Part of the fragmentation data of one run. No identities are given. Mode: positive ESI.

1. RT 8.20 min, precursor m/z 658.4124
130.162; 12
155.104; 13
178.102; 12
277.238; 13
377.138; 16
478.271; 13
502.564; 12
524.833; 17
656.398; 11
658.407; 100

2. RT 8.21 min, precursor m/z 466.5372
155.105; 3
158.963; 2
193.053; 2
226.947; 4
242.289; 2
351.194; 3
401.106; 3
423.338; 3
464.326; 3
466.533; 100

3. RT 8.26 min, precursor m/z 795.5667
226.950; 7
497.307; 19
498.312; 7
539.318; 12
658.403; 12
661.419; 6
792.540; 16
793.035; 10
793.539; 11
795.558; 100

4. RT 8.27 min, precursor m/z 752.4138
109.111; 13
345.236; 22
693.351; 25
709.379; 100
710.387; 72
710.471; 15
711.381; 65
712.385; 35
713.386; 14
750.845; 27

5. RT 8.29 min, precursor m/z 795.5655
158.966; 7
226.952; 9
539.315; 13
540.325; 6
658.402; 15
660.423; 14
661.413; 7
662.440; 6
793.533; 11
795.558; 100

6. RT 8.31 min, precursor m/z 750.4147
158.964; 8
226.949; 8
345.240; 25
445.268; 8
693.353; 9
709.372; 100
710.379; 38
711.380; 49
712.372; 25
748.506; 9

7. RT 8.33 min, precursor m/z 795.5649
497.304; 17
537.300; 14
538.312; 5
539.311; 16
540.316; 7
658.404; 7
659.401; 5
660.413; 5
792.531; 7
793.537; 100

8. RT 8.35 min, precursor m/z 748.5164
315.194; 8
345.238; 15
362.930; 10
586.544; 8
709.377; 100
710.380; 39
711.377; 39
745.814; 10
746.465; 9
746.845; 14

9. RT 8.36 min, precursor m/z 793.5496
226.948; 5
319.224; 3
497.305; 13
498.309; 4
537.302; 11
538.307; 4
539.317; 5
658.408; 3
662.435; 3
793.542; 100

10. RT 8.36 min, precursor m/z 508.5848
149.128; 3
249.109; 3
270.306; 4
306.898; 3
446.364; 3
464.955; 3
469.334; 3
493.549; 3
506.569; 3
508.581; 100

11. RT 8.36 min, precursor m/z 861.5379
226.950; 11
298.772; 10
525.330; 16
615.500; 18
793.545; 100
794.373; 10
794.547; 26
795.559; 25
796.564; 27
815.527; 12

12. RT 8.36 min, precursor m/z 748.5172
345.242; 20
494.565; 14
611.956; 10
709.257; 12
709.378; 100
709.803; 12
710.384; 43
711.386; 50
712.380; 23
746.848; 18

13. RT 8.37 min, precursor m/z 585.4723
128.034; 8
158.961; 11
192.075; 8
226.947; 13
243.941; 9
274.225; 9
333.264; 9
430.903; 8
517.452; 7
585.474; 100

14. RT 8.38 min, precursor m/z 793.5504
226.947; 4
319.222; 3
320.864; 3
497.307; 11
537.300; 11
538.298; 5
539.319; 5
660.425; 7
661.438; 3
793.545; 100

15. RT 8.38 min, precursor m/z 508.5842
96.059; 3
181.122; 3
253.134; 3
256.299; 4
413.305; 3
464.089; 3
505.538; 3
506.539; 4
506.680; 3
508.581; 100

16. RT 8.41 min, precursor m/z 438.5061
169.121; 9
301.168; 11
303.123; 10
371.138; 9
371.165; 10
406.916; 17
422.393; 11
422.426; 15
436.356; 12
438.501; 100

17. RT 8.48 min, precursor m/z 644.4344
148.007; 10
223.143; 10
391.277; 10
494.565; 10
511.318; 14
599.746; 10
619.402; 11
641.466; 18
642.409; 24
644.426; 100

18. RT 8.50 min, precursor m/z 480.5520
226.956; 7
256.259; 13
282.315; 6
344.134; 6
401.245; 8
412.041; 8
421.312; 7
465.425; 7
478.727; 8
480.550; 100

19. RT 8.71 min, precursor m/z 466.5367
140.102; 9
158.955; 11
169.024; 10
242.282; 9
333.096; 8
423.964; 8
463.375; 9
463.795; 11
464.906; 8
466.531; 100

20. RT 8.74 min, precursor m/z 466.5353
109.078; 7
146.116; 7
226.947; 15
228.951; 7
242.283; 7
300.115; 8
422.171; 7
424.395; 8
463.377; 15
466.531; 100

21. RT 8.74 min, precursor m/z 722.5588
294.179; 10
317.198; 10
525.332; 10
558.390; 11
685.433; 12
685.623; 10
719.418; 9
719.484; 14
720.487; 10
722.550; 100

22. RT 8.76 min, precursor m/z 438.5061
226.258; 2
248.123; 2
280.212; 2
403.265; 3
406.236; 2
409.379; 2
435.234; 2
436.361; 2
436.514; 2
438.501; 100

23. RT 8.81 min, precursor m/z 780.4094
226.948; 12
644.426; 100
645.430; 36
646.423; 15
712.406; 13
755.497; 12
777.533; 51
778.032; 40
778.541; 14
780.399; 46

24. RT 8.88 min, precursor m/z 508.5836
256.297; 4
257.276; 3
268.151; 3
306.892; 3
312.315; 3
394.437; 3
474.275; 3
502.997; 3
506.550; 3
508.579; 100

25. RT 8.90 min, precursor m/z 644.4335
205.199; 2
219.098; 2
369.316; 2
541.362; 2
608.663; 2
641.385; 3
641.521; 2
642.413; 3
642.513; 2
644.432; 100

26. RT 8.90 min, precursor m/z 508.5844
256.295; 3
257.309; 4
270.314; 5
280.254; 3
284.330; 3
326.332; 3
423.491; 3
442.856; 5
463.305; 3
508.582; 100

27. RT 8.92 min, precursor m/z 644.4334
125.935; 3
281.145; 1
298.137; 2
304.264; 1
622.422; 2
623.977; 1
640.492; 1
641.365; 2
642.406; 4
644.432; 100

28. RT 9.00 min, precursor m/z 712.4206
494.299; 4
642.572; 9
643.576; 5
644.581; 100
645.583; 51
646.583; 5

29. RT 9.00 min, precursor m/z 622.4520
207.145; 16
262.315; 16
263.313; 18
286.317; 14
366.292; 13
604.577; 100
605.583; 50
606.579; 17
620.582; 33
620.820; 12

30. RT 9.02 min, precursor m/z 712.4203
162.107; 6
301.359; 5
579.678; 5
642.728; 6
643.278; 7
644.734; 100
645.742; 43
646.745; 18
647.742; 6
710.760; 5

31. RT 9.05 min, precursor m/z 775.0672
227.058; 5
363.095; 4
371.434; 8
373.448; 100
374.451; 26
375.456; 6
644.738; 26
703.216; 5
772.729; 5
773.235; 5

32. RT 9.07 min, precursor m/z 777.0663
371.429; 6
373.450; 100
374.450; 27
375.454; 5
494.799; 14
644.736; 44
645.740; 21
646.737; 6
712.756; 9
774.883; 6

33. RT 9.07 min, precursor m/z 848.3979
227.061; 27
373.445; 14
400.075; 11
644.732; 100
645.742; 32
646.728; 13
712.758; 24
713.752; 17
780.772; 31
781.789; 24

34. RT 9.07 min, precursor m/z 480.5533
178.211; 75
216.200; 67
399.375; 77
399.402; 98
441.498; 100

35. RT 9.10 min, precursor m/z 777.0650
159.038; 13
227.059; 17
373.451; 28
374.454; 25
644.739; 100
645.741; 27
646.747; 13
712.747; 23
713.771; 16
773.989; 10

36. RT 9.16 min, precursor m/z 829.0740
226.948; 54
430.905; 41
642.409; 51
643.415; 35
760.318; 44
761.310; 38
762.314; 40
826.303; 100
826.577; 41
829.072; 60

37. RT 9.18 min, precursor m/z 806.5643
146.111; 46
158.966; 40
226.950; 80
430.909; 100
642.407; 89
643.410; 97
644.407; 74
737.586; 41
804.495; 52
806.553; 78

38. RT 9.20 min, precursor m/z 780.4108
226.947; 9
644.429; 100
645.431; 51
646.426; 21
647.432; 9
712.418; 8
713.407; 10
714.429; 8
776.547; 7
780.406; 53

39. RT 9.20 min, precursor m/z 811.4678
226.951; 14
539.351; 11
555.219; 20
556.226; 16
583.254; 22
644.423; 17
781.433; 8
809.499; 9
809.545; 8
811.457; 100

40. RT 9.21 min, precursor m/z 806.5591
146.114; 44
177.113; 31
226.949; 100
555.233; 36
566.889; 42
642.409; 75
643.416; 50
644.426; 43
804.260; 54
806.548; 71

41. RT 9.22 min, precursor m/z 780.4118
226.952; 6
373.272; 12
644.428; 100
645.431; 28
645.596; 6
646.432; 18
647.427; 7
712.406; 21
713.421; 7
780.404; 31

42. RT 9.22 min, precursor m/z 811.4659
158.962; 11
200.958; 9
226.952; 12
555.220; 28
583.254; 26
584.255; 9
644.428; 20
807.557; 16
809.527; 15
811.458; 100

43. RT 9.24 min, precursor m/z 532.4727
168.964; 75
226.949; 76
270.249; 81
344.248; 60
362.964; 59
382.027; 52
423.393; 73
529.436; 59
530.374; 57
530.535; 100

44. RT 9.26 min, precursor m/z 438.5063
53.066; 1
214.250; 2
242.282; 1
265.272; 1
301.180; 1
367.397; 2
372.166; 1
372.719; 1
438.503; 100

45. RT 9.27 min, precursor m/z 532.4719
169.010; 6
216.112; 5
226.947; 20
298.917; 5
437.227; 6
529.367; 7
530.356; 5
530.529; 11
532.468; 100

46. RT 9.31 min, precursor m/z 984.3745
226.946; 29
321.183; 13
498.888; 12
573.138; 12
644.424; 100
645.422; 61
646.424; 24
782.393; 14
921.660; 13
984.361; 17

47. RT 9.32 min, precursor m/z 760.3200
150.015; 10
158.970; 11
228.962; 12
362.924; 15
631.374; 10
642.402; 100
642.478; 15
643.409; 32
644.432; 18
758.314; 16

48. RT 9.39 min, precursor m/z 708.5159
439.194; 11
440.206; 9
495.260; 23
496.272; 8
551.327; 11
644.429; 100
645.431; 17
663.452; 22
664.455; 8
708.512; 24

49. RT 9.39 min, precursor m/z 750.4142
146.124; 9
685.432; 8
693.343; 13
709.377; 100
710.382; 49
711.379; 55
712.379; 31
713.376; 9
727.457; 10
747.829; 8

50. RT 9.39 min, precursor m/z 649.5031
149.111; 12
209.112; 8
226.947; 12
409.195; 9
495.695; 9
628.430; 11
632.124; 12
645.430; 33
646.436; 100
647.438; 69

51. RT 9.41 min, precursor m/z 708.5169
226.950; 18
439.199; 21
495.268; 78
496.275; 22
551.334; 31
644.432; 100
645.441; 39
663.453; 38
664.453; 33
708.512; 40

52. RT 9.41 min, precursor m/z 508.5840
236.259; 5
252.274; 4
256.303; 7
264.267; 5
285.197; 4
326.340; 4
358.778; 4
363.916; 4
506.561; 6
508.581; 100

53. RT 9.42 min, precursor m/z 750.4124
226.950; 7
685.436; 24
686.437; 9
693.348; 6
709.385; 100
710.386; 38
711.379; 48
712.381; 29
714.389; 8
748.568; 7

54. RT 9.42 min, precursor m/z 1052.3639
226.953; 24
390.252; 11
430.915; 14
643.472; 10
644.427; 100
645.432; 37
646.433; 15
916.378; 17
917.362; 12
1052.356; 19

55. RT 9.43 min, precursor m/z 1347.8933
685.436; 100
686.441; 59
687.442; 13
1347.885; 16

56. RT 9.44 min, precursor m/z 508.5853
242.278; 7
256.298; 6
257.306; 5
264.268; 5
379.941; 5
439.166; 5
441.297; 5
474.312; 5
486.926; 5
508.581; 100

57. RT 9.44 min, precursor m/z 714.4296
125.936; 4
446.877; 4
459.271; 5
505.324; 4
644.432; 100
644.516; 4
645.432; 54
646.431; 24
647.443; 8
712.417; 35

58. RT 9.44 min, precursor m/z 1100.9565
226.950; 11
368.677; 12
381.296; 9
438.501; 100
439.509; 88
440.508; 13
644.425; 9
686.431; 10
760.330; 12
1100.960; 11

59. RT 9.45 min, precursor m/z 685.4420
685.436; 100

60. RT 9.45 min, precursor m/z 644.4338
125.935; 3
127.931; 2
232.959; 2
319.237; 1
375.892; 1
387.213; 2
409.207; 2
576.494; 2
642.468; 1
644.427; 100

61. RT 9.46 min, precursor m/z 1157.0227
494.420; 4
494.564; 100
495.569; 34
496.573; 13
646.444; 5
685.434; 5

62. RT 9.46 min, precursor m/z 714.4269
226.952; 7
430.904; 6
497.290; 7
498.282; 5
644.429; 100
645.432; 33
646.439; 22
647.442; 11
712.410; 34
714.432; 17

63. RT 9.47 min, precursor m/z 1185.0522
226.948; 16
254.294; 7
522.594; 100
523.600; 24
524.599; 10
634.894; 8
644.426; 15
645.432; 15
712.416; 7
780.421; 7

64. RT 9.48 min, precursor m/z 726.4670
685.436; 100
686.439; 59
687.440; 12

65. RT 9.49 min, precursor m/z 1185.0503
226.949; 10
360.298; 7
432.914; 7
518.340; 7
520.574; 8
522.593; 100
523.601; 32
524.609; 11
644.432; 19
712.416; 8

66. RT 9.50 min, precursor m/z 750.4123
685.430; 7
709.380; 100
710.383; 44
711.380; 43
712.382; 21
713.384; 5

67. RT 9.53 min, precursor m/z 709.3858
439.201; 17
495.265; 19
496.265; 17
551.325; 24
552.336; 15
644.426; 100
645.435; 34
646.445; 23
663.455; 48
664.453; 13

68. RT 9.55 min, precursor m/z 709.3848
495.265; 19
496.271; 13
497.278; 10
551.329; 23
607.389; 14
644.426; 100
645.439; 32
646.451; 15
663.452; 26
664.456; 15

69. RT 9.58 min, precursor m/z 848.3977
177.123; 16
187.084; 11
208.950; 11
644.431; 100
645.185; 13
645.429; 50
646.432; 17
712.421; 45
713.429; 17
780.405; 14

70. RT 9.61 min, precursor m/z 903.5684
93.905; 10
158.922; 15
226.892; 100
362.832; 16
430.799; 10
498.772; 12
634.707; 36
770.658; 20
825.318; 18
839.271; 24

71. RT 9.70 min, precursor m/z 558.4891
106.078; 37
157.197; 29
515.750; 37
520.749; 38
538.792; 50
539.777; 49
554.718; 30
556.792; 100
556.854; 39
558.494; 34

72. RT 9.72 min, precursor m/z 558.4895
198.104; 45
217.018; 34
520.749; 58
522.768; 37
538.776; 64
539.786; 63
554.456; 34
556.159; 40
556.290; 33
556.798; 100

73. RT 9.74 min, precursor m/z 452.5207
183.155; 100
217.177; 88
227.057; 95
431.132; 86
450.475; 86

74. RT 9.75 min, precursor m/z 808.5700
146.187; 100
147.189; 11
159.038; 11
165.003; 7
227.061; 26
606.717; 7
642.718; 10
643.731; 15
644.726; 9
805.673; 8

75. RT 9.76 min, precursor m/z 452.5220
219.026; 43
278.192; 61
363.106; 53
404.336; 52
449.469; 100

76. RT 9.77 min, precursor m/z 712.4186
227.063; 19
461.437; 14
552.594; 13
576.772; 15
578.805; 14
644.740; 100
645.739; 49
646.753; 56
647.761; 13
708.859; 17

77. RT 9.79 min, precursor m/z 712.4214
577.784; 18
639.725; 13
644.738; 100
645.747; 47
646.758; 45
647.757; 40
688.263; 12
705.754; 12
708.840; 20
710.867; 15

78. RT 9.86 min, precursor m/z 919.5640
227.060; 37
559.499; 22
591.543; 100
592.545; 45
644.738; 25
646.745; 31
677.617; 31
916.040; 22
917.053; 23
918.039; 25

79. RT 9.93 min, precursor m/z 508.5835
159.041; 91
298.273; 66
307.301; 72
439.168; 71
466.748; 53
492.792; 51
505.758; 71
506.565; 69
506.757; 54
506.787; 100

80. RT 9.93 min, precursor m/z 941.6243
227.059; 100
363.103; 50
431.125; 42
463.652; 26
522.846; 31
567.158; 37
699.621; 32
871.445; 30
923.965; 26
940.022; 26

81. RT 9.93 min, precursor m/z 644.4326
91.020; 61
125.989; 66
227.049; 100
307.335; 60
452.747; 67
506.104; 58
544.810; 56
565.817; 73
579.801; 58
628.732; 68

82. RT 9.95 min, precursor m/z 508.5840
208.915; 76
227.014; 91
320.293; 67
342.297; 90
388.039; 67
423.334; 90
439.256; 67
448.543; 79
505.395; 69
508.584; 100

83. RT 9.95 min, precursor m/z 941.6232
159.001; 31
227.004; 100
295.008; 31
363.016; 29
499.019; 24
514.344; 26
567.026; 23
685.533; 26
771.021; 23
939.779; 59

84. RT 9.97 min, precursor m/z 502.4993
226.947; 11
227.955; 10
282.325; 8
301.174; 6
434.882; 5
488.374; 6
499.362; 5
500.327; 9
500.524; 9
502.496; 100

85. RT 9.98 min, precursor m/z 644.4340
107.968; 9
150.130; 8
362.926; 10
378.214; 9
430.916; 13
539.282; 9
577.491; 9
641.436; 13
642.468; 10
644.428; 100

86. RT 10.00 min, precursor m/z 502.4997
158.960; 5
184.889; 6
213.218; 5
226.947; 12
320.874; 7
364.951; 5
423.153; 4
458.930; 5
500.513; 7
502.493; 100

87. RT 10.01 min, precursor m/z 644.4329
158.962; 16
192.179; 15
273.147; 14
281.143; 14
475.411; 14
578.505; 21
626.425; 14
642.554; 14
642.911; 18
644.426; 100

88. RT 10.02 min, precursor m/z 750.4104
226.948; 16
341.283; 15
413.342; 16
693.343; 19
709.377; 100
710.380; 46
711.378; 46
712.379; 40
746.853; 25
747.844; 32

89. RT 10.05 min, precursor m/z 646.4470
321.227; 8
349.264; 7
376.320; 7
378.900; 8
579.519; 8
605.330; 7
643.533; 9
643.907; 11
644.425; 93
646.442; 100

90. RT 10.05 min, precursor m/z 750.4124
226.951; 15
688.430; 12
693.342; 12
709.378; 79
710.386; 87
711.384; 100
712.382; 30
713.372; 13
719.939; 11
747.858; 36

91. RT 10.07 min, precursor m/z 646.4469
125.938; 9
295.091; 9
324.945; 9
389.252; 9
444.853; 11
569.388; 9
600.507; 8
643.456; 8
644.424; 71
646.440; 100

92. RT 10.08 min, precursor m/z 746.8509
226.949; 19
362.922; 20
472.908; 13
495.313; 11
693.351; 19
709.379; 100
710.384; 24
711.370; 21
743.575; 17
746.841; 27

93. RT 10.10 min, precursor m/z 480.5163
145.137; 4
228.237; 9
256.263; 13
257.105; 4
257.260; 4
270.313; 7
285.317; 4
343.228; 4
413.353; 4
480.512; 100

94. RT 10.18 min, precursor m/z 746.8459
226.952; 22
612.449; 21
667.424; 11
693.353; 11
694.364; 12
709.379; 100
710.382; 26
711.373; 13
744.850; 12
746.846; 40

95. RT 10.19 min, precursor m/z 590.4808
158.958; 13
236.780; 9
348.254; 10
574.475; 9
587.427; 11
587.510; 9
587.529; 8
588.495; 14
588.549; 9
590.477; 100

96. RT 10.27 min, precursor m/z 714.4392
215.119; 11
222.216; 14
227.040; 25
244.038; 11
445.094; 10
646.693; 100
647.702; 27
648.694; 19
679.683; 11
693.480; 11

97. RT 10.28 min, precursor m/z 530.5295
45.948; 16
136.146; 20
158.994; 31
159.995; 21
226.991; 100
229.997; 17
295.033; 25
380.393; 15
527.933; 15
528.649; 29

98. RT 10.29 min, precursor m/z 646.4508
174.064; 27
179.015; 28
226.995; 34
235.177; 65
446.938; 28
513.079; 28
519.465; 26
642.867; 36
643.215; 34
644.550; 100

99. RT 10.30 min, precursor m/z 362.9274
72.990; 5
90.992; 9
140.875; 5
158.993; 47
159.998; 5
160.998; 6
226.994; 100
227.992; 9
293.205; 5
361.339; 9

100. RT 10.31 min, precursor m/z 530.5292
158.991; 20
184.926; 19
191.006; 25
226.989; 100
227.990; 19
333.774; 26
430.995; 15
528.643; 14

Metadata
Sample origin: Cyanobacteria
Mass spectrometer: maXis
Preparation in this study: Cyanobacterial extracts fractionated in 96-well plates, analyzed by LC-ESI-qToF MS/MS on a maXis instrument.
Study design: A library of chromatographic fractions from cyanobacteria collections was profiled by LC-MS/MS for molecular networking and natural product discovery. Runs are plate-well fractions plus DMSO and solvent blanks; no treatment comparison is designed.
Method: LC-ESI-qToF MS/MS, maXis
Title: Cyanobacteria
